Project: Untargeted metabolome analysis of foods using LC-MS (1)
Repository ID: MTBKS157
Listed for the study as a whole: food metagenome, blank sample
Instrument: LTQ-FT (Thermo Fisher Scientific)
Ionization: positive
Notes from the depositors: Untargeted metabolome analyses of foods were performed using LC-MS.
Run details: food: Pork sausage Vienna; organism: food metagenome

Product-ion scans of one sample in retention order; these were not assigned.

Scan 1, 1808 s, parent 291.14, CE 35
strong (>30%): 144.9558 161.9785 273.2123
medium (5-30%): 245.1270 274.1725
weak (<5%): 124.0792 170.0552 187.9820

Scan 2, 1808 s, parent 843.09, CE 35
strong (>30%): 298.0127 307.0628 617.6669 688.5591 757.4788 824.5601 827.3956
medium (5-30%): 506.5480 534.2418 608.1885 624.4105 634.3862 684.9285 705.3992 712.9021 714.4427 745.2593 754.8277 769.9206 772.7220 788.5345 811.7388
weak (<5%): 543.2554

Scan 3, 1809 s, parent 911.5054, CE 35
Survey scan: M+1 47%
strong (>30%): 816.7334 839.3199 895.5092 896.5432
medium (5-30%): 309.9149 464.4487 505.2017 506.4402 570.4359 590.4748 659.4460 660.8616 717.6629 719.5580 756.6074 757.4123 758.5668 761.3506 785.0361 799.6078 809.9800 814.2833 815.5687 817.6945 852.7421 853.7864 869.7947 894.5781

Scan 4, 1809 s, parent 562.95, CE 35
strong (>30%): 407.3668 491.1326 510.7961 544.1897 553.9164
medium (5-30%): 248.0895 390.8531 408.4927 447.4218 465.2224 475.5727 507.9324 514.6774 536.3240 537.5844 540.2148 548.4678 551.1851
weak (<5%): 495.6909

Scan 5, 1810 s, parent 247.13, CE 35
strong (>30%): 229.0115
medium (5-30%): 182.9984 201.0570 210.8715 212.1103
weak (<5%): 131.9475 187.0410

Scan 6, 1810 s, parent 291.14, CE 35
strong (>30%): 144.9820 161.9359 245.0954 273.0629
medium (5-30%): 123.9683 274.0155
weak (<5%): 170.1067 229.2117 255.0921

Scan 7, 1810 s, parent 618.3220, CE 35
strong (>30%): 464.3380
medium (5-30%): 367.2819 489.9296 503.4179 552.3676 577.3039
weak (<5%): 225.0038 398.1355 407.3800 441.0059 479.3369 485.3550 510.3912 511.1828 538.0015 560.1807 561.0671 569.7867 576.6338 580.1274 584.3776 600.4733

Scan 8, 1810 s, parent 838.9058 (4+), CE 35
strong (>30%): 1889.2545 1925.5221 1953.0814 1962.8381 1983.9954 1990.1091 1995.5339
medium (5-30%): 1802.4606 1812.8777 1820.2893 1839.5002 1862.0168 1881.2780 1886.1405 1890.7307 1923.2205 1928.4020 1929.9659 1933.8484 1936.6742 1942.4178 1954.5912 1961.8137 1978.5931 1981.4529 1985.0372 1986.4786 1997.4701

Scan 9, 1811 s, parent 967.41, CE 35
strong (>30%): 859.7662 930.8607
medium (5-30%): 722.6346 751.1335

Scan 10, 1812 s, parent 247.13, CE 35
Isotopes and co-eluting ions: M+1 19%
strong (>30%): 201.1636 229.0606
medium (5-30%): 183.0747 187.1263 210.9212 212.1354
weak (<5%): 131.9867 230.0381

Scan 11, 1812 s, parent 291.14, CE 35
strong (>30%): 144.8987 162.0320 245.1763 273.1478
medium (5-30%): 124.0551 170.1179 274.1672
weak (<5%): 152.0340 205.8616 224.1622 229.1065 255.1216

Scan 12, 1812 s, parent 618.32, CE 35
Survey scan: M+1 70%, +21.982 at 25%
strong (>30%): 464.3380
medium (5-30%): 367.3076 503.2570 511.4608 519.9282 580.3638 585.8828
weak (<5%): 270.1068 277.3231 497.7099 510.5039 527.0287 554.4998 571.6407 577.1450 593.4766 600.8446 601.8823 607.2026

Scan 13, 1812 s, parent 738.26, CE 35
strong (>30%): 373.2970 469.0663 589.1856 708.9000
medium (5-30%): 455.0750 617.6594 702.2475 720.3444

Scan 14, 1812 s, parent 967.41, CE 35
strong (>30%): 730.7277 746.6607 768.3304 944.9509
medium (5-30%): 290.7556 815.1033

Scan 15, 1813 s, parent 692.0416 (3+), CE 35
strong (>30%): 822.7455 1995.7086
medium (5-30%): 413.1864 431.1423 673.2584 683.9767 1949.8746 1961.0985 1971.6381 1976.0074 1982.9265 1988.4744 1990.5697
weak (<5%): 342.0914 544.3870 576.4751 609.1234 646.7921 674.2314 857.9984 884.5964 908.8818 1025.4073 1773.7091 1838.8094 1942.8840 1979.5455 1992.4542

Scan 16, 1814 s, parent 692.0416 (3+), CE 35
strong (>30%): 822.7338 1846.9138 1904.4299 1925.1180 1929.2867 1968.5062 1975.9003 1983.3134 1992.1293
medium (5-30%): 413.0872 680.2869 823.7039 1748.0558 1816.8864 1823.9076 1855.1984 1898.5609 1910.7133 1918.0089 1944.9655 1946.9193 1950.5260 1957.2950 1964.6915 1966.6824 1969.8148 1971.4381 1972.6259

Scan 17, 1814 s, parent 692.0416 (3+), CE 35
strong (>30%): 822.8385 1960.9354 1984.8788 1989.6068 1993.6493
medium (5-30%): 342.1929 413.1629 684.2924 823.6377 1860.3370 1867.1954 1868.8771 1869.8586 1895.7913 1902.4950 1913.3981 1917.3850 1931.6688 1941.1879 1945.2572 1967.4835 1974.6942 1979.3318 1990.7543 1996.7650 1999.8226
weak (<5%): 431.2970 802.2558

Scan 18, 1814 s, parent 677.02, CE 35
strong (>30%): 605.2635 628.9611 632.3951 649.5544
medium (5-30%): 425.3358 438.3721 540.5755 550.4124 554.0933 555.3496 558.2984 573.2205 612.5783 627.4746 652.8026 657.4056 658.5371
weak (<5%): 322.2745 410.1370 562.3371 631.1077 633.0336 661.0330

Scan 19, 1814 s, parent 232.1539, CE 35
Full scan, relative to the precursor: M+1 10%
strong (>30%): 173.1684 174.0746
medium (5-30%): 85.9607 186.8841 191.8659 215.1361
weak (<5%): 188.0965 195.0284 210.0259 217.9200

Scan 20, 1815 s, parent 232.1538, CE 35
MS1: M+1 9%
strong (>30%): 172.9370
medium (5-30%): 84.9104

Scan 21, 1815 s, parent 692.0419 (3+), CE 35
strong (>30%): 822.8107 1968.3307
medium (5-30%): 342.0803 413.1359 431.1260 823.5720 1889.4357 1959.7487 1970.1482 1973.8805 1994.9677
weak (<5%): 414.0651 549.1031 674.1483 680.3847 858.9213 908.8344 1892.6989 1905.2699 1929.6217 1942.1600 1983.2140

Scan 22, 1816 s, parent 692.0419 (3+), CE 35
strong (>30%): 822.7604
medium (5-30%): 413.1938 702.9557 1890.7161 1898.4124 1911.3485 1917.0865 1944.6610 1958.9459 1973.0758 1988.0331
weak (<5%): 342.1674 431.1824 643.1285 648.9866 673.0831 680.3964 823.8978 858.2925 883.7565 908.7399 1882.4603 1906.5721 1925.9293 1968.0486 1975.2982 1983.4266 1989.5315

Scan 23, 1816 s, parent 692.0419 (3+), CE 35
strong (>30%): 822.8464 1894.0958 1986.5364 1990.0286 1991.1725
medium (5-30%): 341.9984 413.1222 431.1250 823.7055 1864.1228 1904.5823 1910.5149 1918.0328 1928.8597 1931.0092 1946.3137 1955.8751 1971.8690 1976.5422 1999.5253
weak (<5%): 666.9510 824.5032 858.5947 909.6166 1658.8422 1948.6302 1967.0978 1994.4333

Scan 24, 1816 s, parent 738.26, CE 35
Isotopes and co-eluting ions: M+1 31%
strong (>30%): 589.2243 609.1111 720.4750
medium (5-30%): 258.2043 371.1732 372.3257 424.2733 553.2689 554.1477 574.4243 639.9631 640.6012 674.6038 695.8630 702.1837 703.8517 721.4769
weak (<5%): 288.1793 406.3320 460.3448 627.6021 671.8352 685.0858 694.9387

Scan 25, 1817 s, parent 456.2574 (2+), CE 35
strong (>30%): 254.1712 310.1862 350.3433 398.8008 602.4032 658.4587 699.5123
medium (5-30%): 213.1314 399.4231 407.3350 447.4440 505.3385 506.3997 603.4742 659.5281 700.5870
weak (<5%): 255.2429 301.7037 311.2005 408.3148 561.3165

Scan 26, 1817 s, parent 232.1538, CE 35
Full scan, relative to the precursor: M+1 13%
strong (>30%): 173.0274
medium (5-30%): 84.9049
weak (<5%): 154.7301

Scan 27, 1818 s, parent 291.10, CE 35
strong (>30%): 161.9570 245.1436 273.0854
medium (5-30%): 124.0371 144.8889 170.0354 206.0028 229.1302
weak (<5%): 151.8839 224.1829 255.1300 274.2056

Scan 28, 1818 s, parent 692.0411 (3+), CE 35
strong (>30%): 822.5248 823.2777 1950.6283 1966.5270 1979.0446 1991.5377
medium (5-30%): 341.9152 413.1603 431.1583 739.0272 858.4929 1685.0321 1860.6588 1875.0891 1917.9371 1928.0852 1932.4833 1938.5164 1941.8958 1964.3361 1970.6854 1971.4081 1972.1605 1976.9183 1981.0183 1993.7167 1997.5754 1998.9467

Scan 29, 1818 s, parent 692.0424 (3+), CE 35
strong (>30%): 822.8173 1968.7981 1982.5920
medium (5-30%): 413.1946 431.0935 1910.7518 1943.7321 1976.0680
weak (<5%): 342.2173 680.2941 813.1943 858.3875 908.7956 1836.8090 1867.7761 1915.9421 1918.1532 1926.5696 1941.5974 1989.8187

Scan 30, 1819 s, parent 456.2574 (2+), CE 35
strong (>30%): 398.9174 602.4095 658.4438
medium (5-30%): 213.1911 254.1686 310.2039 350.2596 350.9202 407.2610 505.3556 603.3840 659.5473 699.4742 700.4674
weak (<5%): 195.2094 255.2179 408.2991 447.3360 506.2370
